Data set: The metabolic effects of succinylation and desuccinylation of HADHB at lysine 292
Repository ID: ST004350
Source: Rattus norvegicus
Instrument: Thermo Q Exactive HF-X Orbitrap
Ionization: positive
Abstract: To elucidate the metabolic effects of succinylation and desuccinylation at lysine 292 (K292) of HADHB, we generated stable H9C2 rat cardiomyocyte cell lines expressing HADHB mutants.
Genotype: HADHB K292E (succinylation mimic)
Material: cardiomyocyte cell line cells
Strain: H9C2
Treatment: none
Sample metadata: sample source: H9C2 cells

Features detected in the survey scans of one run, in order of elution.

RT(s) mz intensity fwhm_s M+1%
414 242.2840 4.4e6 6 -
414 745.5937 2.8e6 10 -
414 728.5600 2.6e6 5 -
414 201.1640 2.6e6 4 -
414 190.1416 1.3e6 6 -
414 738.5411 1.2e6 4 -
414 122.0968 1.7e6 5 -
414 130.5858 1.5e6 3 -
414 79.3955 1.4e6 7 -
415 844.6743 6.1e6 9 51
415 393.2846 5.4e6 5 -
415 221.1168 5.0e6 4 -
415 258.2423 2.5e6 4 -
415 833.5848 1.9e6 7 -
415 218.1627 1.2e6 4 -
416 454.3391 9.3e6 6 31
416 748.5215 6.4e6 8 -
416 530.3220 5.4e6 6 32
416 312.3257 3.0e6 7 -
416 572.3758 2.7e6 5 -
416 653.5218 1.7e6 3 -
416 203.1794 1.4e6 5 -
417 482.3591 9.0e6 6 -
417 549.3373 7.6e6 10 -
417 336.3082 5.9e6 6 -
418 511.3830 1.0e7 4 -
418 89.0602 9.5e6 4 -
418 229.2163 7.2e6 7 -
418 130.0861 6.9e6 6 -
418 94.8276 5.2e6 7 -
418 512.4149 4.9e6 7 -
418 121.0933 3.8e6 8 -
419 83.8178 1.0e7 8 -
419 83.8211 9.2e6 7 -
419 94.8240 5.6e6 8 -
419 99.3316 4.6e6 8 -
419 402.2587 4.2e6 7 -
419 111.3259 3.9e6 5 -
419 110.3379 2.8e6 7 -
420 100.3195 4.8e6 7 -
